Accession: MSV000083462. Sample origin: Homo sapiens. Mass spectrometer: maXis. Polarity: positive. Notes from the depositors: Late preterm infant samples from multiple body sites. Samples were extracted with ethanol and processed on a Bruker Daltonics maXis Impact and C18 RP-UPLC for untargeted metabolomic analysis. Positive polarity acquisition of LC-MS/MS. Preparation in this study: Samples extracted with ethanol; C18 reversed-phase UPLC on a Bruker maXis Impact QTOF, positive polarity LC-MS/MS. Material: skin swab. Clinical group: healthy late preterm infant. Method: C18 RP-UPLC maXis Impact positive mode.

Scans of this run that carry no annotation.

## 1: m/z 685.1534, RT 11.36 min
# DOMINANT (> 50 %)
157.1046	337.1050	389.2541	409.2720	438.2896	447.2949	467.8151	505.3398	563.3831	679.4673

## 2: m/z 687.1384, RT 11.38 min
# DOMINANT (> 50 %)
687.1384
# TRACE (≤ 5 %)
380.2490	389.2538	438.2914	447.2950	467.3156	467.8084	563.3841	621.4227	679.4674

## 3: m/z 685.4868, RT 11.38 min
# DOMINANT (> 50 %)
117.0899	389.2555	409.2658	438.2935	438.7970	447.2951	496.3326	505.3380	563.3813	679.4693

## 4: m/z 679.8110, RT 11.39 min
# DOMINANT (> 50 %)
365.1389
# MAJOR (20–50 %)
337.1085	366.1418
# MINOR (5–20 %)
380.2507	409.2732	409.7640	438.2882	447.2985	467.8134	677.4201

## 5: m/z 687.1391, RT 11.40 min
# DOMINANT (> 50 %)
687.1389
# MINOR (5–20 %)
496.3309
# TRACE (≤ 5 %)
380.2498	389.2511	409.2703	438.2913	447.2965	467.3123	525.3625	621.4236

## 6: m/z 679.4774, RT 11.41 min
# DOMINANT (> 50 %)
365.1384
# MAJOR (20–50 %)
337.1068
# MINOR (5–20 %)
366.1444	380.2435	409.2653	438.2923	447.2964	467.3121	496.3349	525.3535

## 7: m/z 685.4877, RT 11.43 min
# DOMINANT (> 50 %)
117.0925	380.2474	389.2568	438.2909	447.2988	467.3094	505.3364	563.3771	621.4205	679.4682

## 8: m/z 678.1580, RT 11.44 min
# DOMINANT (> 50 %)
337.1062	365.1377
# MAJOR (20–50 %)
366.1421	380.2511	409.2700	438.2925	447.2945	496.3368
# MINOR (5–20 %)
438.7936	467.8145

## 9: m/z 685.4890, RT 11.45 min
# DOMINANT (> 50 %)
117.0924	380.2462	409.2645	438.2888	447.2974	467.3133	496.3317	563.3799	621.4164	679.4639

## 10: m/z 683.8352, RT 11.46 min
# DOMINANT (> 50 %)
380.2475	389.2536	409.2670	438.2903	447.2917	467.3130	496.3357	505.3372	621.4177	679.4617

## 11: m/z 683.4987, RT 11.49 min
# DOMINANT (> 50 %)
380.2459	389.2532	438.2883	438.7935	447.2953	467.3102	496.3324	525.3560	621.4252	679.4627

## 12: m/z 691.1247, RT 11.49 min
# DOMINANT (> 50 %)
687.4728	687.8060
# MAJOR (20–50 %)
688.1419
# MINOR (5–20 %)
687.1405	688.4778
# TRACE (≤ 5 %)
505.3390	539.2758	621.4221	655.3478	688.8148

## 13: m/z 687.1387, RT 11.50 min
# DOMINANT (> 50 %)
687.1385
# TRACE (≤ 5 %)
380.2466	389.2512	438.2909	447.2958	467.3109	496.3330	505.3348	621.4261	679.4589

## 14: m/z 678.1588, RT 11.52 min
# DOMINANT (> 50 %)
365.1389
# MAJOR (20–50 %)
337.1056	380.2478	438.2906	467.3099
# MINOR (5–20 %)
366.1421	447.2933	467.8086	496.3299	525.3578

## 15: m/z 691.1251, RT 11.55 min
# DOMINANT (> 50 %)
687.4720	687.8075
# MAJOR (20–50 %)
688.1427
# MINOR (5–20 %)
687.1379	688.4790	688.8133
# TRACE (≤ 5 %)
232.1147	621.4204	679.4668	686.8009

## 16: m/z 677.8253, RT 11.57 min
# DOMINANT (> 50 %)
365.1375
# MAJOR (20–50 %)
337.1052	438.2914
# MINOR (5–20 %)
366.1445	380.2452	409.2678	438.7901	447.2940	467.3148	496.3325

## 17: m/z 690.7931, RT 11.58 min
# DOMINANT (> 50 %)
687.1383	687.4715	687.8084
# MAJOR (20–50 %)
688.1407
# MINOR (5–20 %)
686.7982	688.4763
# TRACE (≤ 5 %)
687.0480	687.3815	688.8048

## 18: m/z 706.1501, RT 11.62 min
# DOMINANT (> 50 %)
365.1373	706.1484
# MINOR (5–20 %)
366.1407	438.2947	447.2893	496.3262	496.8341	679.4631
# TRACE (≤ 5 %)
175.1361	621.4141

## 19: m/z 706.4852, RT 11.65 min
# DOMINANT (> 50 %)
706.4875
# MAJOR (20–50 %)
365.1381
# MINOR (5–20 %)
366.1426	438.2903	447.2919	467.3098	563.3788	679.4592
# TRACE (≤ 5 %)
467.8072	505.3362

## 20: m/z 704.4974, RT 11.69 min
# DOMINANT (> 50 %)
365.1396
# MAJOR (20–50 %)
380.2463	389.2552	409.2665	438.2926	438.7924	447.2993	467.3119	505.3339	679.4594

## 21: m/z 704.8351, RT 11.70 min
# DOMINANT (> 50 %)
365.1377
# MAJOR (20–50 %)
438.2896	467.3112	467.8140	505.3346	621.4207
# MINOR (5–20 %)
380.2504	389.2555	447.2899	563.3837

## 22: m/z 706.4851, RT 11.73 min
# DOMINANT (> 50 %)
706.4864
# MINOR (5–20 %)
365.1382	438.2874
# TRACE (≤ 5 %)
351.2245	380.2479	409.2718	447.2964	467.3107	496.3308	679.4680

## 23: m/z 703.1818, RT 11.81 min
# DOMINANT (> 50 %)
365.1381	409.2697	438.2902	467.3113	621.4194
# MAJOR (20–50 %)
438.7935	447.2945	467.8124	496.3341	525.3549

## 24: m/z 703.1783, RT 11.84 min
# DOMINANT (> 50 %)
365.1380	380.2456	389.2508	409.2671	438.2906	447.2933	467.3097	496.3335	505.3357	621.4193

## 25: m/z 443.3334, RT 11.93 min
# DOMINANT (> 50 %)
443.3375
# MINOR (5–20 %)
259.0386
# TRACE (≤ 5 %)
149.0605	389.1764

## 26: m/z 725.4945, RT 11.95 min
# DOMINANT (> 50 %)
725.4963
# MINOR (5–20 %)
525.3481	563.3882

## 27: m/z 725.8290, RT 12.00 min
# DOMINANT (> 50 %)
725.8315
# TRACE (≤ 5 %)
438.2806	467.8159	496.3315	525.3443	554.3678	679.4486

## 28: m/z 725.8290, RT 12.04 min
# DOMINANT (> 50 %)
725.8314
# MINOR (5–20 %)
438.2909
# TRACE (≤ 5 %)
409.2659	525.3533	525.8477	679.4725

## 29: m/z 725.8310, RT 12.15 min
# DOMINANT (> 50 %)
725.8329
# TRACE (≤ 5 %)
184.8873	380.2487	409.2698	409.7699	438.2900	467.3098	679.4645

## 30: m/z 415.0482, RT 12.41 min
# DOMINANT (> 50 %)
149.0593
# MAJOR (20–50 %)
105.0331	283.0273
# MINOR (5–20 %)
150.0623	150.9847	168.9954	212.9843	238.9998
# TRACE (≤ 5 %)
195.0115	230.9947

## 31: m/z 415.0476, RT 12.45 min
# DOMINANT (> 50 %)
149.0597
# MAJOR (20–50 %)
105.0333	283.0281
# MINOR (5–20 %)
150.0642	150.9839	195.0097	212.9825	239.0009	265.0160
# TRACE (≤ 5 %)
230.9956
